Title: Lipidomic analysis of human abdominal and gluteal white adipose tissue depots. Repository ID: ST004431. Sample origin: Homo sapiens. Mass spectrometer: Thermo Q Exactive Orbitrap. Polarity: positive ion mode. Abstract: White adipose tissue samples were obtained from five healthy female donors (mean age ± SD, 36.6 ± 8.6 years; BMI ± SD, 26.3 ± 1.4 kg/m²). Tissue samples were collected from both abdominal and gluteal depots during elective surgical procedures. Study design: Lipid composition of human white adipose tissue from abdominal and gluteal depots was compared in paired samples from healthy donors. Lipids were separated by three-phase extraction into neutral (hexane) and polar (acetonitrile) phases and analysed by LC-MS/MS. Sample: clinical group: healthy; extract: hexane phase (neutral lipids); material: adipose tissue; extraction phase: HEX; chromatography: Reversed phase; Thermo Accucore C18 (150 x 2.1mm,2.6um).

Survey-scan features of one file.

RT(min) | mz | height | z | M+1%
2.36 | 300.2540 | 4.8e4 | - | -
2.40 | 441.3220 | 1.9e5 | - | -
2.40 | 463.3044 | 9.8e4 | - | -
2.40 | 395.7906 | 6.7e4 | - | -
2.40 | 507.3312 | 6.2e4 | - | -
2.40 | 376.3252 | 5.6e4 | - | -
2.40 | 652.4136 | 5.2e4 | - | -
2.40 | 722.5950 | 5.2e4 | - | -
2.40 | 668.4687 | 5.1e4 | - | -
2.40 | 315.1803 | 4.4e4 | - | -
2.40 | 419.2483 | 4.2e4 | - | -
2.45 | 380.3380 | 8.8e5 | 1 | 19
2.45 | 363.3112 | 2.5e5 | - | -
2.45 | 486.3801 | 2.0e5 | 1 | 27
2.45 | 316.2126 | 4.4e4 | - | -
2.45 | 780.6361 | 3.9e4 | - | -
2.49 | 397.2959 | 6.5e5 | 1 | 27
2.49 | 442.3538 | 3.3e5 | 1 | 30
2.49 | 376.3068 | 3.1e5 | - | -
2.49 | 308.2227 | 2.1e5 | - | -
2.49 | 340.2492 | 2.0e5 | - | -
2.49 | 419.2779 | 1.6e5 | - | -
2.49 | 329.2804 | 1.3e5 | - | -
2.49 | 271.1547 | 1.1e5 | - | -
2.49 | 287.2420 | 5.0e4 | - | -
2.53 | 552.4122 | 1.5e6 | 1 | 32
2.53 | 336.3116 | 4.0e5 | 1 | 16
2.53 | 598.4457 | 1.0e5 | - | -
2.53 | 779.6603 | 5.7e4 | - | -
2.53 | 837.7755 | 5.0e4 | - | -
2.53 | 396.3685 | 4.7e4 | - | -
2.58 | 388.2624 | 1.4e6 | - | -
2.58 | 398.3275 | 5.1e5 | 1 | 23
2.58 | 329.1730 | 3.5e5 | - | -
2.58 | 307.1911 | 3.2e5 | - | -
2.58 | 375.2513 | 2.9e5 | - | -
2.58 | 362.8665 | 1.3e5 | - | -
2.62 | 331.2250 | 1.8e5 | - | -
2.62 | 326.2696 | 1.2e5 | - | -
2.67 | 311.2952 | 2.8e5 | - | -
2.67 | 356.3532 | 1.1e5 | - | -
2.67 | 688.5229 | 7.9e4 | - | -
2.67 | 603.5359 | 4.0e4 | - | -
2.71 | 299.2224 | 1.3e5 | - | -
2.71 | 450.3222 | 7.6e4 | - | -
2.71 | 517.3946 | 4.5e4 | - | -
2.76 | 472.3646 | 1.2e5 | - | -
2.76 | 430.8547 | 5.3e4 | - | -
2.76 | 340.2849 | 4.2e4 | - | -
2.80 | 600.4692 | 2.0e5 | 1 | 30
2.80 | 663.4553 | 5.1e4 | - | -
2.84 | 251.0474 | 5.5e5 | 1 | 15
2.84 | 408.2311 | 3.1e5 | - | -
2.84 | 556.4432 | 3.0e5 | 1 | 33
2.84 | 470.3516 | 1.2e5 | - | -
2.84 | 428.3382 | 8.5e4 | - | -
2.89 | 690.4589 | 1.3e5 | - | -
2.89 | 580.9179 | 7.9e4 | - | -
2.89 | 391.8302 | 4.5e4 | - | -
2.93 | 463.1320 | 1.5e5 | 1 | 47
2.93 | 480.1588 | 9.3e4 | - | -
2.93 | 508.1902 | 7.4e4 | - | -
2.93 | 356.3895 | 7.0e4 | - | -
2.93 | 624.9443 | 5.9e4 | - | -
2.93 | 371.1022 | 5.2e4 | - | -
2.93 | 548.3477 | 4.9e4 | - | -
2.93 | 282.2799 | 4.3e4 | - | -
2.98 | 571.4620 | 1.3e5 | - | -
2.98 | 544.3865 | 1.1e5 | - | -
2.98 | 491.1132 | 8.0e4 | - | -
2.98 | 386.2905 | 7.3e4 | - | -
2.98 | 316.2126 | 3.9e4 | - | -
3.02 | 604.4435 | 2.9e5 | - | -
3.02 | 323.2224 | 2.1e5 | - | -
3.02 | 333.3006 | 1.6e5 | - | -
3.02 | 774.5504 | 5.8e4 | - | -
3.07 | 424.3644 | 5.9e5 | - | -
3.07 | 536.3902 | 1.1e5 | 2 | 71
3.07 | 530.3495 | 9.6e4 | - | -
3.07 | 558.9053 | 7.8e4 | - | -
3.07 | 514.8792 | 7.5e4 | - | -
3.07 | 470.8536 | 6.8e4 | - | -
3.07 | 482.8567 | 4.1e4 | - | -
3.07 | 527.8699 | 4.0e4 | - | -
3.11 | 526.4327 | 5.4e5 | 1 | 31
3.11 | 500.3598 | 1.3e5 | - | -
3.11 | 411.1730 | 1.2e5 | - | -
3.11 | 456.2312 | 7.0e4 | - | -
3.11 | 343.2488 | 4.6e4 | - | -
3.16 | 380.3381 | 5.6e5 | 1 | 22
3.16 | 358.3688 | 5.6e5 | 1 | 25
3.16 | 560.4174 | 4.4e5 | - | -
3.16 | 363.3112 | 2.2e5 | - | -
3.16 | 530.3706 | 1.3e5 | - | -
3.16 | 311.2574 | 1.1e5 | - | -
3.16 | 492.8668 | 6.9e4 | - | -
3.16 | 261.1119 | 4.5e4 | - | -
3.16 | 336.1295 | 4.1e4 | - | -
3.20 | 464.3596 | 1.1e6 | 1 | 28
3.20 | 289.2744 | 1.3e5 | - | -
3.20 | 448.3398 | 8.6e4 | - | -
3.20 | 659.5149 | 8.4e4 | - | -
3.20 | 306.3007 | 5.7e4 | - | -
3.24 | 319.2850 | 5.7e5 | 1 | 19
3.24 | 336.3115 | 5.5e5 | 1 | 19
3.24 | 483.4095 | 1.8e5 | - | -
3.24 | 456.3332 | 1.7e5 | - | -
3.24 | 422.3495 | 1.2e5 | - | -
3.24 | 504.3212 | 5.8e4 | - | -
3.29 | 516.3912 | 6.3e5 | 1 | 32
3.29 | 352.3218 | 1.6e5 | - | -
3.29 | 376.2706 | 1.3e5 | - | -
3.29 | 341.2694 | 1.1e5 | - | -
3.29 | 287.2421 | 4.1e4 | - | -
3.33 | 284.3318 | 9.1e5 | 1 | 22
3.33 | 658.5116 | 2.4e5 | - | -
3.33 | 615.4874 | 1.2e5 | - | -
3.33 | 602.9314 | 6.5e4 | - | -
3.33 | 369.3848 | 6.1e4 | - | -
3.33 | 544.4235 | 5.6e4 | - | -
3.33 | 663.4549 | 5.3e4 | - | -
3.33 | 779.6603 | 4.9e4 | - | -
3.33 | 747.5674 | 4.8e4 | - | -
3.33 | 447.8448 | 4.6e4 | - | -
3.33 | 287.1492 | 4.5e4 | - | -
3.38 | 275.2587 | 3.9e5 | - | -
3.38 | 728.4894 | 2.5e5 | - | -
3.38 | 330.3373 | 2.1e5 | - | -
3.38 | 292.2851 | 9.4e4 | - | -
3.38 | 320.3165 | 6.9e4 | - | -
3.38 | 834.6159 | 6.0e4 | - | -
3.38 | 363.1726 | 5.8e4 | - | -
3.38 | 656.3398 | 5.5e4 | - | -
3.42 | 702.4953 | 1.5e6 | 1 | 44
3.42 | 472.3644 | 7.4e5 | 1 | 25
3.42 | 420.3331 | 7.1e5 | 1 | 26
3.42 | 267.1233 | 2.5e5 | - | -
3.42 | 721.3903 | 2.3e5 | - | -
3.42 | 323.1857 | 1.4e5 | - | -
3.42 | 378.3218 | 1.3e5 | - | -
3.42 | 385.3795 | 6.3e4 | - | -
3.42 | 314.3424 | 5.3e4 | - | -
3.42 | 251.1647 | 4.9e4 | - | -
3.47 | 438.3801 | 7.8e5 | - | -
3.47 | 315.2327 | 4.6e5 | - | -
3.47 | 603.5359 | 4.3e4 | - | -
3.51 | 703.5414 | 7.0e4 | - | -
3.51 | 456.2312 | 4.4e4 | - | -
3.55 | 337.2356 | 1.3e6 | - | -
3.55 | 360.3117 | 8.6e5 | - | -
3.55 | 332.2802 | 3.8e5 | - | -
3.55 | 328.3581 | 1.0e5 | - | -
3.55 | 466.3637 | 4.7e4 | - | -
3.60 | 428.3383 | 5.3e5 | 1 | 29
3.64 | 485.3616 | 2.1e5 | - | -
3.64 | 427.3582 | 1.3e5 | - | -
3.64 | 474.3439 | 5.1e4 | - | -
3.69 | 394.3537 | 5.6e5 | - | -
3.69 | 430.3903 | 4.3e5 | 1 | 25
3.69 | 734.0213 | 5.5e4 | - | -
3.73 | 340.3583 | 6.2e4 | - | -
3.73 | 504.3216 | 5.2e4 | - | -
3.78 | 654.3335 | 7.1e5 | 1 | 34
3.78 | 637.3066 | 2.0e5 | 1 | 35
3.78 | 422.3852 | 6.1e4 | - | -
3.78 | 862.7516 | 5.3e4 | - | -
3.78 | 325.2729 | 4.3e4 | - | -
3.82 | 577.7458 | 6.5e4 | - | -
3.86 | 271.1911 | 1.7e6 | - | -
3.86 | 384.3116 | 3.1e5 | - | -
3.86 | 418.3175 | 2.9e5 | - | -
3.86 | 466.4268 | 1.6e5 | - | -
3.86 | 672.5266 | 9.1e4 | - | -
3.86 | 370.3690 | 7.7e4 | - | -
3.86 | 345.2645 | 4.9e4 | - | -
3.91 | 300.2904 | 4.7e5 | - | -
3.91 | 375.3226 | 3.4e5 | 1 | 22
3.91 | 350.3273 | 3.2e5 | 1 | 23
3.91 | 353.3424 | 2.4e5 | - | -
3.91 | 689.4936 | 1.7e5 | - | -
3.91 | 484.4376 | 1.3e5 | - | -
3.91 | 331.0030 | 5.9e4 | - | -
3.91 | 866.7798 | 5.6e4 | - | -
3.91 | 586.5427 | 5.2e4 | - | -
3.95 | 682.3648 | 3.2e5 | 1 | 43
3.95 | 628.5002 | 1.2e5 | - | -
3.95 | 602.4459 | 8.4e4 | - | -
3.95 | 429.2622 | 7.7e4 | - | -
3.95 | 336.1294 | 6.0e4 | - | -
4.00 | 256.2641 | 2.6e5 | - | -
4.00 | 611.5463 | 6.4e4 | - | -
4.00 | 624.4586 | 5.6e4 | - | -
4.00 | 376.2709 | 5.0e4 | - | -
4.04 | 298.3476 | 2.1e5 | - | -
4.04 | 584.4743 | 1.9e5 | 1 | 36
4.09 | 399.1790 | 5.6e5 | - | -
4.09 | 554.1775 | 4.2e5 | 1 | 43
4.09 | 414.1838 | 1.3e5 | - | -
4.09 | 415.1068 | 6.2e4 | - | -
4.09 | 268.1995 | 5.9e4 | - | -
